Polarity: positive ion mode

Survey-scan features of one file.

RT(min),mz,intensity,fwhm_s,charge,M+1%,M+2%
17.72,552.530,3.0e2,6,-,-,-
17.72,636.618,2.4e2,38,-,-,-
17.72,586.496,2.3e2,9,-,-,-
17.72,570.463,2.1e2,8,-,-,-
17.72,496.468,2.0e2,12,1,49,-
17.72,506.454,1.9e2,11,-,-,-
17.72,676.645,1.7e2,8,1,51,-
17.72,699.562,1.6e2,4,-,-,-
17.72,547.472,1.6e2,2,-,-,-
17.72,464.409,1.6e2,35,-,-,-
17.72,646.604,2.3e2,87,-,-,-
17.72,660.609,2.0e2,4,-,-,-
17.72,650.635,2.0e2,13,-,-,-
17.72,628.537,1.9e2,7,-,-,-
17.72,624.619,1.8e2,4,-,-,-
17.72,519.449,1.7e2,11,-,-,-
17.72,504.436,1.7e2,53,-,-,-
17.72,509.465,1.6e2,6,-,-,-
17.73,546.486,2.2e2,17,-,-,-
17.73,521.465,1.9e2,13,-,-,-
17.73,540.532,1.9e2,21,-,-,-
17.73,644.590,1.8e2,9,-,-,-
17.73,674.631,1.6e2,10,1,52,-
17.73,593.567,1.6e2,6,-,-,-
17.73,531.438,1.6e2,5,-,-,-
17.74,482.431,2.5e2,4,-,-,-
17.74,528.410,2.4e2,9,-,-,-
17.74,498.393,1.8e2,54,-,-,-
17.74,579.544,1.8e2,4,-,-,-
17.74,537.501,1.7e2,19,-,-,-
17.74,529.418,1.7e2,5,-,-,-
17.74,605.558,1.7e2,12,-,-,-
17.74,561.494,1.6e2,8,-,-,-
17.74,507.450,1.6e2,25,-,-,-
17.74,438.379,1.5e2,4,-,-,-
17.75,614.511,2.7e2,15,-,-,-
17.75,610.605,2.3e2,16,-,-,-
17.75,565.529,2.0e2,17,-,-,-
17.75,535.483,1.8e2,25,-,-,-
17.76,566.546,3.0e2,12,1,55,-
17.76,563.511,2.0e2,15,-,-,-
17.76,656.567,1.9e2,7,-,-,-
17.76,607.579,1.8e2,8,-,-,-
17.76,526.418,1.7e2,12,-,-,-
17.76,466.421,1.6e2,23,-,-,-
17.77,440.358,2.8e2,22,-,-,-
17.77,582.573,2.2e2,4,-,-,-
17.77,591.543,1.8e2,5,-,-,-
17.77,593.558,1.8e2,3,-,-,-
17.77,600.530,1.7e2,5,-,-,-
17.77,617.544,1.6e2,3,-,-,-
17.77,491.420,1.5e2,35,-,-,-
17.77,547.482,1.5e2,2,-,-,-
17.78,684.585,1.8e2,13,-,-,-
17.78,624.619,1.7e2,4,-,-,-
17.78,557.453,1.6e2,14,-,-,-
17.78,603.535,1.6e2,4,-,-,-
17.78,533.464,1.6e2,8,-,-,-
17.78,524.503,2.6e2,3,1,52,-
17.78,574.514,2.2e2,21,-,-,-
17.80,486.813,5.5e2,4,1,36,-
17.80,527.837,3.5e2,4,-,-,-
17.80,103.957,3.4e2,5,-,-,-
17.81,266.847,5.2e2,2,-,-,-
17.81,103.508,4.3e2,2,-,-,-
17.81,192.979,4.2e2,2,1,21,81
17.81,152.954,3.7e2,2,-,-,-
17.81,107.962,2.9e2,2,-,-,-
17.81,171.987,2.9e2,3,-,-,-
17.81,339.878,1.6e2,3,-,-,-
17.82,102.508,6.7e2,2,-,-,-
17.82,139.927,3.9e2,4,-,-,-
17.82,123.959,3.4e2,3,-,-,-
17.82,141.924,3.4e2,3,-,-,-
17.82,104.508,2.8e2,2,-,-,-
17.83,143.923,3.4e2,3,-,-,-
17.83,241.885,1.8e2,6,-,-,-
17.83,183.963,1.6e2,3,-,-,-
17.83,174.957,4.3e2,3,-,-,-
17.83,144.984,3.5e2,3,-,-,-
17.84,146.984,1.8e2,3,-,-,-
17.85,131.933,3.5e2,4,-,-,-
17.90,182.984,6.2e2,12,-,-,-
17.90,110.018,4.6e2,14,-,-,-
17.90,128.954,2.7e2,18,-,-,-
17.90,151.953,1.9e2,9,-,-,-
17.91,158.961,7.2e2,19,-,-,-
17.91,130.968,3.9e2,20,1,8,-
17.92,295.881,2.0e2,10,-,-,-
17.92,299.891,1.9e2,11,-,-,-
17.93,154.990,4.7e2,16,-,-,-
17.94,141.955,9.6e2,33,-,-,-
17.94,113.960,8.4e2,29,-,-,-
17.96,258.884,3.6e2,17,-,-,-
17.96,159.971,1.9e2,20,-,-,-
17.97,111.976,2.1e2,15,-,-,-
17.98,287.886,4.4e2,13,1,17,13
18.00,139.967,1.6e2,19,-,-,-
18.00,363.787,1.5e2,13,-,-,-
18.03,246.863,2.9e2,16,-,-,-
